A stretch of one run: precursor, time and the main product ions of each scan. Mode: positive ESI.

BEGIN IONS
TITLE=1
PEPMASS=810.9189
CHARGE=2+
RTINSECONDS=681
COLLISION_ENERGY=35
308.1787 23
666.0817 132
680.0056 501
680.8821 46
722.6233 148
727.7129 48
736.5745 999
737.4659 77
788.2891 198
793.1146 64
794.1139 25
994.3978 35
995.3619 23
1065.4639 85
1066.4948 37
1164.5101 170
1165.5833 98
1166.6001 25
1221.5931 67
1222.6385 46
END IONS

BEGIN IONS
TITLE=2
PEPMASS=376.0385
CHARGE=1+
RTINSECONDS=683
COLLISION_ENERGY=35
307.9660 999
END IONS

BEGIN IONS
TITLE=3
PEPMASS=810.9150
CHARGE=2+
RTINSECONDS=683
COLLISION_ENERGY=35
308.2429 37
456.2343 31
538.2947 39
666.0993 220
679.8212 508
680.4703 473
722.6151 213
727.7331 76
736.3961 999
737.0073 777
788.1165 239
789.0318 35
793.1893 134
793.9866 56
801.7802 59
994.4534 84
1065.4785 125
1066.5396 68
1164.5228 273
1165.5791 132
1221.5422 110
1222.5712 79
END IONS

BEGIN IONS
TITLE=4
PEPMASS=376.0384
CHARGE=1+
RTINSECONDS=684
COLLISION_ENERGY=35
307.9668 999
END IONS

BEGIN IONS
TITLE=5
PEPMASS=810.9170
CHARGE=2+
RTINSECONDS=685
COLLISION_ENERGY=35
308.2473 40
456.2338 39
666.0980 229
679.8265 494
680.5139 366
722.6473 231
727.6519 72
736.3652 999
737.0093 777
787.9033 155
788.6092 155
793.0930 118
794.0991 70
802.1407 38
994.4295 84
1065.4583 117
1066.4844 68
1164.5061 294
1165.5151 159
1166.5022 36
1221.5107 130
1222.5184 68
END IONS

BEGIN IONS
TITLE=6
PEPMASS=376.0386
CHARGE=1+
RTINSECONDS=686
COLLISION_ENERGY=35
307.9418 999
END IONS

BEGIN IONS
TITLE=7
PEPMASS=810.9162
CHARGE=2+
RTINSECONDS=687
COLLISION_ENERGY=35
308.1343 21
666.0632 138
679.8389 341
680.5707 229
722.6260 144
727.6270 47
736.5884 999
737.4647 82
787.8799 106
788.5301 105
792.8158 35
793.5822 75
801.7082 38
994.4796 51
995.5049 23
1065.5059 79
1066.5204 41
1164.5295 179
1165.5652 93
1221.5302 73
1222.5588 43
END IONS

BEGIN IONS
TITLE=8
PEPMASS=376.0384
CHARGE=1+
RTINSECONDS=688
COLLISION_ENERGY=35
307.9760 999
END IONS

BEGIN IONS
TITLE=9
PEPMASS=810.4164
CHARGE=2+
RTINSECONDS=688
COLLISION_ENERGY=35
308.1995 35
439.1090 33
666.0892 243
680.0369 815
680.9651 69
722.6252 240
727.6191 63
728.4482 34
736.3865 999
737.0120 745
787.8430 191
788.5527 170
793.3774 121
794.1413 34
802.0518 33
994.5479 61
1065.4939 133
1066.4623 76
1164.5264 303
1165.5498 169
1221.5276 135
1222.5657 66
END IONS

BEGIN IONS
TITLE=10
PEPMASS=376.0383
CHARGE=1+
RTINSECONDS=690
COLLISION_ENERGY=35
308.0013 999
END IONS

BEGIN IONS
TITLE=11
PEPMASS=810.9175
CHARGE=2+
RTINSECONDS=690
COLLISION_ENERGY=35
308.2070 26
666.0541 154
680.0622 524
680.9938 44
722.3901 72
723.0482 72
727.6765 50
736.5610 999
737.4385 84
788.0997 184
788.9197 21
792.7914 31
793.5781 84
801.6719 31
994.4438 49
1065.4834 80
1066.4951 42
1164.5292 165
1165.5566 105
1221.5813 76
1222.6096 48
END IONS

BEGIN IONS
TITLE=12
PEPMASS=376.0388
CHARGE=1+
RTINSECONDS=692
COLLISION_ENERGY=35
307.9538 999
END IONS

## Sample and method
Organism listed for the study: Eucalyptus camaldulensis
Instrument: LTQ-FT (Thermo Fisher Scientific)
This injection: isolate: KDRI2022_SE32_EC0001; organism: Eucalyptus camaldulensis; tissue: leaf
Title: Eucalyptus camaldulensis leaf metabolite analysis
